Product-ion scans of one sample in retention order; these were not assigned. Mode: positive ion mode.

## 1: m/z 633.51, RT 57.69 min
175.133=5
227.143=4
279.101=100
280.104=24
283.205=5
327.077=3
335.163=36
336.167=12
391.226=4

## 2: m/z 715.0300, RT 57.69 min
149.023=16
157.122=26
159.138=6
162.113=4
168.078=24
173.117=4
175.133=67
176.136=7
177.164=3
191.143=8
215.164=3
227.200=100
228.203=6
233.174=34
234.178=4
236.149=5
251.185=5
255.232=4
283.263=5
291.216=6
307.263=4
309.227=5
309.280=4
367.269=4
425.312=3
444.403=5
460.400=94
461.403=44
462.405=10
474.418=34
475.423=14
575.502=5
712.643=60

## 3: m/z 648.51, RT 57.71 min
135.117=54
136.120=6
145.050=4
149.023=5
149.132=10
157.122=11
163.148=8
175.133=21
177.164=35
178.167=6
189.164=15
227.200=6
233.174=8
259.242=100
260.245=24
269.226=22
270.229=5
287.237=5
361.273=42
362.277=13
363.288=10
389.268=54
390.272=19
391.282=20
392.287=5
403.284=5
648.507=38

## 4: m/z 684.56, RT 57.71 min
149.023=9
149.132=5
151.148=3
157.122=5
163.148=8
175.133=13
177.164=83
178.167=14
179.180=5
189.164=36
190.167=7
191.180=5
205.195=5
233.175=5
259.242=100
260.245=24
261.257=10
269.226=8
359.027=7
361.273=67
362.277=22
363.288=32
364.292=9
446.384=3
460.400=47
461.403=13
647.501=10
648.509=6
649.514=5

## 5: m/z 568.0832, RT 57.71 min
123.117=8
137.132=5
149.024=3
151.148=3
157.122=5
175.133=10
227.200=44
228.204=4
233.175=3
264.269=4
266.284=11
267.287=4
278.284=100
279.287=28
280.293=4
292.299=3
296.294=13
297.298=3
299.258=13
309.278=4
311.256=4
313.273=45
314.276=7
325.273=4
535.474=4
551.503=17
552.508=6

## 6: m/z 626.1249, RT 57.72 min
133.086=3
149.023=21
157.122=12
167.034=3
175.133=29
176.136=3
227.200=100
233.174=10
280.263=10
283.263=3
294.279=4
327.288=3
457.286=3
459.301=7
513.348=11
514.350=4
515.365=28
516.369=8
569.411=12
570.414=7
571.424=5

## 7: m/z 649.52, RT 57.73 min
135.117=58
136.120=7
149.023=4
149.133=11
157.122=14
163.148=7
175.133=32
177.164=35
178.167=6
189.163=15
233.175=11
259.242=100
260.245=24
269.226=17
270.229=7
361.274=40
362.275=12
363.287=14
389.268=49
390.271=17
391.283=20
392.288=6
647.504=59
649.517=47

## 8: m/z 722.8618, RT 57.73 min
157.122=21
159.138=5
171.138=5
175.133=52
176.136=6
177.164=6
184.073=100
185.077=10
199.169=8
223.063=25
225.043=17
227.200=13
233.174=22
236.149=12
239.094=9
255.232=4
291.217=4
297.257=17
298.260=5
299.061=8
299.258=5
307.263=4
313.274=5
361.274=5
363.289=8
439.202=6
456.368=5
468.367=5
474.377=14
482.384=4
486.368=7
495.266=27
496.269=9
500.394=10
537.488=8
551.329=12

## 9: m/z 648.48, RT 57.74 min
135.117=53
136.120=6
149.133=9
157.122=7
163.148=6
175.133=19
177.164=36
178.167=6
189.164=15
203.179=5
233.175=8
259.242=100
260.245=26
269.226=23
287.237=5
361.274=44
362.277=16
363.288=13
389.268=49
390.270=16
391.284=18

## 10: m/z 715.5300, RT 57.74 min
149.023=18
157.122=21
159.138=5
168.078=32
175.133=57
176.136=5
191.143=6
215.164=3
227.200=100
228.204=12
233.175=26
234.179=4
251.184=4
255.232=3
283.263=6
291.216=6
307.263=4
309.226=4
367.267=4
425.312=3
460.399=37
461.403=49
462.406=10
474.417=17
475.421=22
476.422=7
563.377=4
575.504=5
679.452=4
712.641=9
713.647=54

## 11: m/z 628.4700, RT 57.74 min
149.023=24
157.122=9
167.033=3
175.133=19
227.200=100
228.204=16
233.174=7
280.263=5
294.278=3
459.301=4
515.364=13
516.369=6
570.414=3

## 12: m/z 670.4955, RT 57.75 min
149.023=43
149.133=4
157.122=17
159.138=4
175.133=43
176.136=4
177.164=11
178.167=5
179.180=8
189.164=6
191.179=9
225.042=3
227.200=100
233.174=19
255.232=3
259.242=16
260.245=14
261.256=5
283.263=8
285.009=7
291.216=4
299.062=5
311.293=6
355.069=5
359.028=8
360.029=5
361.025=7
361.272=4
362.277=5
363.288=28
364.292=34
365.297=8
541.380=9
597.444=4
650.520=6
651.527=3

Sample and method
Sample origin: Theonella swinhoei
Mass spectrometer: Q Exactive
Preparation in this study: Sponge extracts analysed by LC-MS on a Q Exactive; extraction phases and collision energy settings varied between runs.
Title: Theonella swinhoei (white chemotype)
